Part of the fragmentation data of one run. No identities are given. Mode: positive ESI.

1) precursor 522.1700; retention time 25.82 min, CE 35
msms = {359.178: 42, 360.131: 100}

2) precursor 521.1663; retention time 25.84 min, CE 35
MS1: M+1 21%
msms = {359.115: 100}

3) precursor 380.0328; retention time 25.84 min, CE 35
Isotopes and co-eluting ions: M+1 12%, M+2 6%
msms = {310.841: 2, 311.930: 100}

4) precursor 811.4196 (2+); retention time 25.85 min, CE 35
msms = {456.310: 2, 666.237: 12, 667.027: 2, 680.227: 40, 681.108: 11, 722.859: 12, 723.496: 3, 728.081: 6, 736.922: 100, 737.921: 3, 788.362: 14, 789.100: 6, 793.232: 3, 793.880: 8, 802.056: 4, 995.502: 4, 1065.342: 4, 1066.593: 6, 1164.519: 7, 1165.516: 16, 1166.677: 5, 1221.461: 3, 1222.506: 6, 1359.528: 2}

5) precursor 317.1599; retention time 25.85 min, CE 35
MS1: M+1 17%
msms = {97.103: 2, 109.102: 20, 127.084: 26, 155.054: 15, 169.101: 2, 197.050: 13, 210.839: 8, 215.047: 42, 229.081: 41, 271.068: 3, 299.095: 100}

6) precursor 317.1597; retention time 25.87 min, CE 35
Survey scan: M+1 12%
msms = {97.058: 3, 109.103: 16, 127.152: 19, 155.037: 16, 168.938: 3, 197.072: 10, 210.987: 9, 215.107: 38, 229.117: 36, 299.121: 100}

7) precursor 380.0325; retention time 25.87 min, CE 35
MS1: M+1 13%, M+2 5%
msms = {311.939: 100}

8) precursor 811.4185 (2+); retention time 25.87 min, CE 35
msms = {308.193: 3, 666.225: 13, 666.971: 5, 680.202: 51, 680.943: 12, 722.761: 12, 723.560: 5, 727.785: 3, 728.518: 4, 736.740: 100, 737.461: 31, 788.301: 19, 789.003: 8, 793.194: 5, 793.945: 9, 801.726: 3, 994.493: 3, 995.435: 4, 1065.387: 5, 1066.448: 9, 1067.438: 2, 1164.530: 11, 1165.520: 19, 1166.549: 6, 1221.626: 4, 1222.545: 9, 1223.533: 3}

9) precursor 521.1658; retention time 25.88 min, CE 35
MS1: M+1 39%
msms = {310.130: 4, 354.188: 31, 359.093: 100, 373.059: 2, 461.018: 2}

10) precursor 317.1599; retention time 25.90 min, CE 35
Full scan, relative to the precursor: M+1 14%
msms = {109.004: 14, 127.110: 16, 155.047: 18, 168.982: 4, 196.965: 11, 210.988: 7, 215.171: 34, 229.170: 38, 299.097: 100}

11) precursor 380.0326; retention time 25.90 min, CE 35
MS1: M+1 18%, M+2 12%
msms = {311.976: 100}

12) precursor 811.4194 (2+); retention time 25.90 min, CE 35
msms = {308.226: 2, 666.212: 10, 666.983: 3, 680.434: 51, 722.947: 12, 728.076: 5, 736.950: 100, 737.924: 4, 788.500: 17, 793.664: 8, 802.104: 3, 994.291: 2, 995.493: 3, 1065.406: 3, 1066.475: 6, 1164.485: 6, 1165.480: 17, 1166.507: 4, 1222.579: 8, 1223.623: 2}

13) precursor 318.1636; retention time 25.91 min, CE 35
msms = {109.106: 17, 109.926: 6, 127.059: 17, 128.032: 13, 131.111: 3, 155.033: 11, 156.057: 5, 162.166: 7, 169.090: 4, 197.216: 5, 198.037: 9, 211.083: 3, 212.209: 5, 215.249: 19, 216.223: 46, 230.187: 26, 245.230: 5, 255.967: 3, 281.823: 8, 288.793: 4, 300.143: 100, 301.099: 8, 302.924: 8, 309.284: 11}

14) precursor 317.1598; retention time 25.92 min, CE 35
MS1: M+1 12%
msms = {97.130: 2, 109.125: 13, 155.111: 19, 168.927: 3, 197.052: 10, 210.908: 7, 215.168: 33, 229.068: 40, 299.114: 100}

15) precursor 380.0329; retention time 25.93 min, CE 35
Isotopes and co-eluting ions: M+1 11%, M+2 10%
msms = {311.936: 100}

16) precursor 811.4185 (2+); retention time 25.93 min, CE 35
msms = {308.250: 3, 666.228: 10, 667.020: 4, 680.185: 46, 681.011: 13, 722.867: 6, 728.430: 2, 736.908: 100, 737.859: 4, 788.288: 13, 789.043: 5, 793.744: 7, 794.437: 2, 802.052: 2, 995.409: 3, 1065.411: 3, 1066.366: 5, 1164.615: 9, 1165.573: 14, 1166.518: 4, 1221.456: 2, 1222.489: 6}

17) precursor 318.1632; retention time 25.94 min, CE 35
msms = {109.036: 12, 110.148: 13, 127.073: 17, 155.068: 9, 156.013: 7, 197.123: 7, 198.167: 11, 199.054: 6, 211.947: 3, 215.201: 19, 216.194: 38, 217.158: 3, 229.290: 16, 230.145: 44, 234.248: 2, 247.795: 5, 259.171: 3, 272.026: 6, 281.782: 4, 283.271: 3, 291.318: 3, 300.249: 100, 301.283: 3, 309.094: 4, 309.722: 5}

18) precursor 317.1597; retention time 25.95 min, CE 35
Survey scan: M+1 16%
msms = {97.035: 2, 109.078: 14, 127.124: 15, 155.030: 20, 197.021: 11, 211.052: 7, 215.179: 32, 229.155: 37, 299.043: 100}

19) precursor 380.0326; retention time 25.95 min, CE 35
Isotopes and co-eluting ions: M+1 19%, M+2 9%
msms = {311.974: 100}

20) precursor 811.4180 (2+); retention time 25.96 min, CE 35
msms = {308.254: 2, 456.266: 2, 666.203: 10, 666.892: 4, 671.385: 3, 680.261: 48, 680.997: 13, 722.991: 16, 723.946: 2, 728.100: 7, 736.805: 100, 737.639: 29, 788.290: 13, 788.968: 8, 793.669: 10, 794.605: 3, 802.068: 4, 994.477: 3, 995.413: 3, 1065.439: 3, 1066.539: 8, 1164.571: 9, 1165.552: 17, 1166.520: 6, 1222.455: 9, 1223.608: 2}

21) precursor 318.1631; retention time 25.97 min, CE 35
msms = {109.088: 14, 110.062: 10, 127.001: 11, 128.042: 9, 145.084: 3, 155.050: 9, 156.142: 9, 197.137: 4, 198.025: 5, 215.086: 17, 216.159: 25, 229.195: 11, 230.209: 25, 272.170: 4, 300.103: 100, 301.130: 4, 309.156: 5}

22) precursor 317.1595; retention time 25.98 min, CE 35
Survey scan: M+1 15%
msms = {109.090: 17, 127.107: 18, 155.082: 20, 168.959: 3, 196.971: 13, 210.869: 7, 215.196: 31, 229.168: 41, 299.093: 100}

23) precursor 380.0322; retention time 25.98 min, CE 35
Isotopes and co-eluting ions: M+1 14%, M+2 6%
msms = {311.920: 100}

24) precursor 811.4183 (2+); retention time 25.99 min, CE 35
msms = {666.371: 20, 679.773: 9, 680.518: 47, 681.454: 5, 723.019: 16, 728.066: 8, 736.783: 100, 737.458: 35, 788.513: 22, 793.230: 4, 793.933: 9, 801.845: 3, 994.531: 3, 995.443: 4, 1065.340: 4, 1066.417: 8, 1067.529: 2, 1164.393: 8, 1165.562: 23, 1166.577: 5, 1221.522: 2, 1222.551: 9, 1223.586: 3, 1359.576: 2}

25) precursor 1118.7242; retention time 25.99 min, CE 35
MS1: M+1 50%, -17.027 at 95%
msms = {367.224: 39, 509.422: 59, 539.110: 39, 744.714: 78, 793.577: 40, 810.138: 18, 833.339: 100, 1086.193: 20}

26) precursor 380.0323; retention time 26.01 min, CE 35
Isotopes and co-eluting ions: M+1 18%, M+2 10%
msms = {311.948: 100}

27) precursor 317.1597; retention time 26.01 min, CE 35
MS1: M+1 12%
msms = {97.075: 4, 127.160: 17, 155.013: 21, 168.792: 3, 197.032: 10, 211.172: 9, 215.150: 41, 229.167: 52, 246.224: 3, 271.116: 3, 299.089: 100, 301.999: 4}

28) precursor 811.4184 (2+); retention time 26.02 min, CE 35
msms = {666.210: 9, 666.942: 2, 680.340: 49, 681.353: 2, 722.799: 8, 723.650: 3, 728.012: 5, 736.933: 100, 737.930: 4, 788.457: 15, 793.362: 4, 794.072: 5, 802.203: 4, 995.466: 3, 1065.537: 3, 1066.519: 5, 1164.602: 7, 1165.554: 15, 1166.553: 4, 1221.540: 2, 1222.598: 7}

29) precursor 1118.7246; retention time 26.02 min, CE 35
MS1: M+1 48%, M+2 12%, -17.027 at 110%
msms = {722.155: 68, 763.186: 8, 776.621: 33, 795.535: 10, 886.396: 13, 938.570: 22, 939.673: 21, 956.583: 20, 957.380: 34, 994.449: 7, 1018.168: 9, 1100.627: 100}

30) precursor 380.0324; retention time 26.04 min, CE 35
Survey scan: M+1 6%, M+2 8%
msms = {311.975: 100}

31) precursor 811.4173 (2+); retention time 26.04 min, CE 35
msms = {308.283: 3, 665.751: 4, 666.430: 13, 671.593: 2, 679.896: 18, 680.539: 50, 681.537: 3, 682.585: 2, 722.933: 20, 727.803: 4, 728.652: 5, 736.755: 100, 737.471: 30, 780.060: 2, 788.484: 23, 793.254: 5, 794.082: 7, 801.851: 5, 994.393: 2, 995.437: 3, 1065.487: 5, 1066.495: 8, 1067.566: 3, 1164.544: 8, 1165.569: 21, 1166.475: 5, 1221.534: 5, 1222.505: 8, 1223.665: 3}

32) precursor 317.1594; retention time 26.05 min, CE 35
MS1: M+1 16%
msms = {109.050: 19, 127.133: 14, 155.034: 21, 178.813: 3, 180.070: 3, 187.180: 2, 197.061: 21, 215.126: 39, 229.163: 55, 256.975: 5, 271.209: 8, 281.081: 3, 299.203: 100, 301.978: 4, 307.785: 4}

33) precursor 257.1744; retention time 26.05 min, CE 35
msms = {193.215: 2, 221.227: 80, 227.183: 5, 239.189: 100}

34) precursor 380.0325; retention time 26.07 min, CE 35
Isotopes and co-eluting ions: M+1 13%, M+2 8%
msms = {311.969: 100}

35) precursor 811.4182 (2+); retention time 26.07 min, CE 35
msms = {308.190: 3, 666.189: 11, 667.067: 3, 680.239: 48, 680.969: 11, 722.795: 9, 723.633: 5, 728.217: 3, 736.807: 100, 737.449: 32, 788.617: 25, 793.718: 9, 794.599: 2, 802.447: 2, 994.469: 2, 995.477: 5, 1065.564: 4, 1066.453: 6, 1164.479: 7, 1165.490: 18, 1166.572: 5, 1221.616: 4, 1222.578: 5, 1223.491: 2}

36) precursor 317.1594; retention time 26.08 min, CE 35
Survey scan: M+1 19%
msms = {109.136: 24, 127.050: 24, 137.180: 2, 154.996: 20, 178.152: 4, 179.108: 4, 180.092: 5, 197.129: 9, 199.125: 3, 200.801: 4, 210.917: 6, 215.180: 63, 229.057: 52, 233.150: 2, 264.142: 2, 271.188: 7, 281.345: 3, 288.805: 4, 299.259: 100, 302.173: 8}

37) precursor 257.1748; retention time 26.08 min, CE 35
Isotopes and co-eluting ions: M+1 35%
msms = {193.149: 3, 221.237: 93, 227.139: 12, 239.131: 100}

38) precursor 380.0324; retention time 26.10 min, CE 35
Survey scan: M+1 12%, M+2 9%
msms = {311.913: 100}

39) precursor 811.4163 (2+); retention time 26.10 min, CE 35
msms = {308.300: 2, 456.261: 2, 666.184: 11, 667.020: 6, 671.613: 2, 680.240: 46, 681.095: 14, 722.848: 14, 723.598: 4, 728.079: 7, 736.336: 12, 736.985: 100, 738.012: 4, 788.488: 18, 793.309: 6, 794.150: 8, 802.174: 6, 994.412: 3, 995.377: 3, 1065.642: 6, 1066.456: 6, 1067.394: 3, 1164.780: 10, 1165.569: 15, 1166.528: 5, 1221.645: 4, 1222.609: 8, 1223.471: 3}

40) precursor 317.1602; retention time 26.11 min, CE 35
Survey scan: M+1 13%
msms = {97.038: 2, 109.141: 20, 127.097: 20, 147.195: 2, 155.011: 16, 167.097: 4, 168.976: 7, 176.997: 5, 179.069: 17, 180.153: 9, 193.155: 3, 194.064: 2, 196.852: 10, 211.045: 10, 215.075: 37, 229.034: 36, 271.253: 6, 280.767: 3, 299.177: 100, 300.224: 2, 302.158: 5}

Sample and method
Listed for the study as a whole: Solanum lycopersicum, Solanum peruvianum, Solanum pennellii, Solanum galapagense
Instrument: LTQ-FT (Thermo Fisher Scientific)
Sample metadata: tissue: fruit; organism: Solanum pennellii; cultivar: LA0716
Project: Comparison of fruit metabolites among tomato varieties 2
